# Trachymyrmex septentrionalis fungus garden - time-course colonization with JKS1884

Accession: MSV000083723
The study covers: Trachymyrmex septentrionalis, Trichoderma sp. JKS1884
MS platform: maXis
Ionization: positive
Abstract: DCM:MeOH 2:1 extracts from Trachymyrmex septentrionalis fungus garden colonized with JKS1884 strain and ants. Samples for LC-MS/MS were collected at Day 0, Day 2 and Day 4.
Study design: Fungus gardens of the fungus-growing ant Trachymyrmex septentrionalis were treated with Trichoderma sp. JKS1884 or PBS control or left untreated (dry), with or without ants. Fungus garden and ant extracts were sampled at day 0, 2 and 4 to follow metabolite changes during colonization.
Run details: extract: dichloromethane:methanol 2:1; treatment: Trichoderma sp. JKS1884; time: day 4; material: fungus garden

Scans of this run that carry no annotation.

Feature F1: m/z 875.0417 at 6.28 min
- Intense: 300.155 / 381.248 / 413.239 / 512.306 / 513.310 / 608.376 / 612.407 / 725.418 / 839.536
- Moderate: 498.291

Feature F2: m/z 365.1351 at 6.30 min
- Intense: 365.134
- Moderate: 105.076 / 163.074 / 221.115 / 243.106
- Faint: 96.095 / 105.038 / 131.054 / 135.120 / 260.107

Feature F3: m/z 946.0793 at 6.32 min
- Intense: 440.249 / 653.363 / 738.416 / 754.483 / 755.487
- Moderate: 355.197 / 739.417 / 768.499 / 769.501 / 851.501

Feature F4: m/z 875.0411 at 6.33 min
- Intense: 184.075 / 300.156 / 381.248 / 413.240 / 498.291 / 499.294 / 608.373 / 612.407 / 613.409 / 725.419

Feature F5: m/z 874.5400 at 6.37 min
- Intense: 184.074 / 300.155 / 381.248 / 413.239 / 498.291 / 499.293 / 608.375 / 612.406 / 725.419 / 839.539

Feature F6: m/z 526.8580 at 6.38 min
- Intense: 198.185 / 226.180 / 283.202 / 299.171 / 354.277 / 356.193 / 382.269
- Moderate: 118.126 / 129.108 / 271.176

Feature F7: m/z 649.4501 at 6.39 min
- Intense: 649.449
- Moderate: 235.131 / 337.232
- Faint: 149.096 / 236.136 / 247.127 / 319.225 / 335.215 / 338.237 / 355.244

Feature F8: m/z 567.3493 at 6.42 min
- Intense: 256.130 / 297.241
- Moderate: 101.077 / 128.074 / 214.157 / 257.131 / 271.125 / 369.213
- Faint: 142.092 / 298.246

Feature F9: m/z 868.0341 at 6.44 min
- Intense: 296.196 / 355.197 / 381.248 / 440.250 / 626.422 / 627.426 / 667.377 / 823.467
- Moderate: 256.129 / 454.264

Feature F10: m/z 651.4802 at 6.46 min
- Intense: 177.127 / 207.100 / 337.233
- Moderate: 166.099 / 195.099 / 195.137 / 208.104 / 319.222 / 338.236 / 649.447

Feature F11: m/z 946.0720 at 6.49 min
- Intense: 440.249 / 653.362 / 738.415 / 755.467 / 756.469 / 769.485
- Moderate: 355.197 / 739.418 / 768.497 / 770.486

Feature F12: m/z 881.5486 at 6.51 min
- Intense: 300.154 / 381.248 / 413.238 / 498.290 / 512.307 / 513.313 / 608.375 / 612.407 / 739.435
- Moderate: 296.197

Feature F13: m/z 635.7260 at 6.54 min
- Intense: 199.109 / 270.145 / 282.181 / 299.172 / 355.197 / 440.250
- Moderate: 197.130 / 319.223 / 356.204 / 384.224

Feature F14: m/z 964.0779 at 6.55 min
- Intense: 440.250 / 653.363 / 738.415 / 768.499 / 790.481 / 791.482
- Moderate: 355.198 / 739.415 / 769.499 / 851.498

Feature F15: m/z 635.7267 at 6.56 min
- Intense: 199.110 / 270.144 / 282.180 / 299.172 / 355.198 / 440.249
- Moderate: 197.129 / 242.150 / 271.149 / 319.224

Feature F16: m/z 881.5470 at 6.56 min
- Intense: 184.075 / 300.154 / 381.248 / 413.239 / 512.308 / 513.308 / 612.407 / 725.418 / 853.549
- Moderate: 622.393

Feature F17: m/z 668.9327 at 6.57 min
- Intense: 212.165 / 269.186 / 299.171 / 340.259 / 368.253 / 453.306
- Moderate: 356.191 / 369.257 / 384.224 / 469.276

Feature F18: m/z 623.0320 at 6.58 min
- Intense: 475.992 / 477.990 / 540.006 / 558.018 / 623.032
- Moderate: 393.971 / 413.978 / 415.972 / 455.987 / 541.008

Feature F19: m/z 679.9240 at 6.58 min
- Intense: 212.166 / 269.186 / 340.260 / 368.253 / 453.305
- Moderate: 118.127 / 184.171 / 231.207 / 270.189 / 369.257

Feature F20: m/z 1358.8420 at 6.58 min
- Intense: 1358.846
- Moderate: 467.347 / 468.349 / 752.478
- Faint: 257.122 / 441.250 / 469.347 / 751.464 / 1220.742 / 1221.746

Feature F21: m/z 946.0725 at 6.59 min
- Intense: 768.498 / 769.486 / 770.487 / 837.483
- Moderate: 341.181 / 426.232 / 454.265 / 724.393 / 738.415 / 752.433

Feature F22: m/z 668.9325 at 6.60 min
- Intense: 212.167 / 269.184 / 299.169 / 340.261 / 356.195 / 368.252 / 453.306
- Moderate: 369.255 / 454.309 / 597.331

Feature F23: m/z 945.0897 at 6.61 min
- Intense: 440.250 / 738.417 / 768.498 / 769.498
- Moderate: 282.181 / 355.196 / 653.362 / 739.418 / 770.499 / 922.538

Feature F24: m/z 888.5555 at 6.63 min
- Intense: 300.156 / 413.238 / 512.307 / 513.307 / 626.423 / 739.435
- Moderate: 296.196 / 381.248 / 608.377 / 853.545

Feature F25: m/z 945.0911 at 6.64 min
- Intense: 440.250 / 653.361 / 738.415 / 768.498 / 769.497
- Moderate: 282.182 / 355.197 / 739.420 / 770.497 / 851.500

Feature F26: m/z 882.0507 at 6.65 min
- Intense: 300.155 / 381.249 / 413.239 / 498.292 / 499.293 / 612.406 / 613.412 / 622.391 / 725.421 / 853.551

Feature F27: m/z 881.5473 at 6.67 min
- Intense: 184.076 / 296.197 / 300.155 / 381.253 / 413.239 / 498.293 / 512.306 / 612.408 / 622.391 / 725.418

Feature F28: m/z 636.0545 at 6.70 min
- Intense: 197.129 / 199.109 / 270.144 / 282.180 / 299.170 / 355.196 / 440.248
- Moderate: 356.199 / 384.222 / 395.262

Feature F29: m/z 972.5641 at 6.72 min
- Intense: 440.248 / 653.362 / 738.412 / 769.483 / 791.465 / 792.465
- Moderate: 355.199 / 739.419 / 770.486 / 807.436

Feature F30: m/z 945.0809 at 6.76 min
- Intense: 440.250 / 738.415 / 769.483 / 770.488
- Moderate: 282.182 / 355.200 / 653.360 / 654.366 / 739.423 / 771.491

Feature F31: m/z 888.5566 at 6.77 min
- Intense: 300.155 / 381.247 / 413.238 / 498.290 / 512.306 / 612.406 / 739.435
- Moderate: 513.307 / 622.393 / 853.551

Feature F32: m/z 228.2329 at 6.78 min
- Intense: 228.235
- Moderate: 95.057 / 107.066 / 113.117 / 124.093 / 131.089 / 147.077 / 148.086 / 168.058 / 203.106

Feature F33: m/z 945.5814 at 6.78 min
- Intense: 440.249 / 738.414 / 769.482 / 770.484
- Moderate: 355.197 / 395.266 / 653.362 / 771.490 / 851.502 / 922.538

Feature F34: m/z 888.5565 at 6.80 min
- Intense: 300.154 / 413.239 / 512.307 / 513.311 / 612.404 / 739.438
- Moderate: 381.247 / 622.396 / 740.435 / 853.549

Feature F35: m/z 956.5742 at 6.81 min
- Intense: 355.198 / 440.250 / 653.361 / 738.414 / 769.483 / 770.482 / 791.461 / 792.467
- Moderate: 654.359 / 739.421

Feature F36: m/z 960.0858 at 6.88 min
- Intense: 282.181 / 355.197 / 440.248 / 653.367 / 738.406 / 769.481 / 783.498 / 784.501
- Moderate: 654.359 / 770.482

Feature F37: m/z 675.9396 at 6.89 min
- Intense: 212.165 / 283.200 / 299.174 / 356.190 / 382.267 / 383.271 / 467.319 / 469.273
- Moderate: 184.074 / 597.328

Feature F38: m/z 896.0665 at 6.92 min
- Intense: 381.247 / 413.242 / 512.306 / 513.311 / 626.423 / 739.439
- Moderate: 296.198 / 537.342 / 622.389 / 627.426

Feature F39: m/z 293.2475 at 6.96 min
- Intense: 95.091 / 107.091 / 109.106 / 119.089 / 121.106 / 131.090 / 135.120 / 147.119 / 149.136 / 173.135

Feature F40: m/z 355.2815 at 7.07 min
- Intense: 355.281
- Moderate: 108.095 / 117.077 / 161.131 / 207.175 / 336.354 / 337.364
- Faint: 115.044 / 277.191 / 296.322

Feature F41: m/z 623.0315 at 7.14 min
- Intense: 477.990 / 540.006 / 558.017 / 623.032
- Moderate: 393.970 / 413.977 / 415.971 / 455.986 / 475.993 / 541.010

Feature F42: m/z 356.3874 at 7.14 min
- Intense: 296.331 / 338.377
- Moderate: 297.332 / 339.380 / 354.370 / 356.388
- Faint: 282.313 / 340.384

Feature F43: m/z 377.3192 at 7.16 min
- Intense: 157.104 / 159.120 / 377.319
- Moderate: 107.090 / 142.081 / 149.136 / 158.107 / 171.120 / 197.134 / 251.180

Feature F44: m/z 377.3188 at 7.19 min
- Intense: 157.104 / 159.120 / 377.317
- Moderate: 107.091 / 142.081 / 149.136 / 158.108 / 171.119 / 197.133 / 251.178

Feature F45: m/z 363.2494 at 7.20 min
- Intense: 163.116 / 180.142 / 275.162 / 322.271
- Moderate: 135.122 / 235.130 / 276.168 / 276.232 / 323.282 / 363.250

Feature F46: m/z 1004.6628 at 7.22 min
- Intense: 1004.665
- Moderate: 758.516
- Faint: 368.251 / 467.316 / 759.524 / 760.519 / 944.643 / 945.652

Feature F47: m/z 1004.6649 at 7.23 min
- Intense: 1004.667
- Moderate: 758.511 / 759.507
- Faint: 184.080 / 221.119 / 275.197 / 307.186 / 317.211 / 368.246 / 443.261

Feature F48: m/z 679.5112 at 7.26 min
- Intense: 177.127 / 221.116 / 351.250 / 677.481
- Moderate: 180.114 / 209.116 / 222.121 / 333.240 / 352.252
- Faint: 178.130

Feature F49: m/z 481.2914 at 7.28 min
- Intense: 355.223 / 481.291
- Moderate: 356.227

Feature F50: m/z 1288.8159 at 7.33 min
- Intense: 1288.816
- Moderate: 827.520 / 828.516
- Faint: 129.079 / 567.353 / 605.551 / 613.384 / 829.537 / 849.505 / 922.568

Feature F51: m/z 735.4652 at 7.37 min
- Intense: 263.127 / 335.219 / 407.238 / 423.235 / 447.234 / 461.251 / 487.267 / 575.353 / 607.344 / 647.373

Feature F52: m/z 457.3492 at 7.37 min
- Intense: 457.349
- Faint: 109.106 / 147.121 / 149.136 / 157.105 / 165.093 / 191.110 / 205.125 / 421.351 / 455.348

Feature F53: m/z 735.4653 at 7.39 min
- Intense: 407.240 / 423.235 / 435.234 / 447.235 / 461.250 / 487.267 / 557.346 / 575.354 / 607.344 / 647.377

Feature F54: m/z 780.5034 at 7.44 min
- Intense: 184.075 / 239.237 / 313.275 / 479.367 / 493.390 / 571.467
- Moderate: 255.161 / 467.373 / 480.381 / 572.468

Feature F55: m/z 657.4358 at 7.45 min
- Intense: 267.122 / 323.184
- Moderate: 149.063 / 163.114 / 219.176 / 268.127 / 324.189 / 415.177 / 471.239 / 527.300

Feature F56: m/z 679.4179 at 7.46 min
- Intense: 184.075 / 679.416
- Moderate: 677.426
- Faint: 111.086 / 207.102 / 275.198 / 311.149 / 325.194 / 341.253 / 677.485

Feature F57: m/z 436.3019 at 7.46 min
- Intense: 324.178 / 436.304
- Moderate: 107.092 / 135.122 / 177.164 / 189.166 / 212.054 / 259.242
- Faint: 213.060 / 325.186

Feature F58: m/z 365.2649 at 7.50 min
- Intense: 235.130
- Moderate: 135.124 / 142.164 / 157.092 / 173.098 / 177.124 / 184.072 / 236.134 / 237.132 / 324.287

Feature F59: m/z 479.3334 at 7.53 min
- Intense: 239.125 / 391.247
- Moderate: 105.075 / 177.094 / 183.104 / 236.111 / 253.144 / 350.252 / 392.252 / 443.352

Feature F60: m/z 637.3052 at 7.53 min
- Intense: 337.024 / 393.085 / 525.179 / 581.242 / 582.246
- Moderate: 147.120 / 239.050 / 469.116 / 526.184 / 637.305
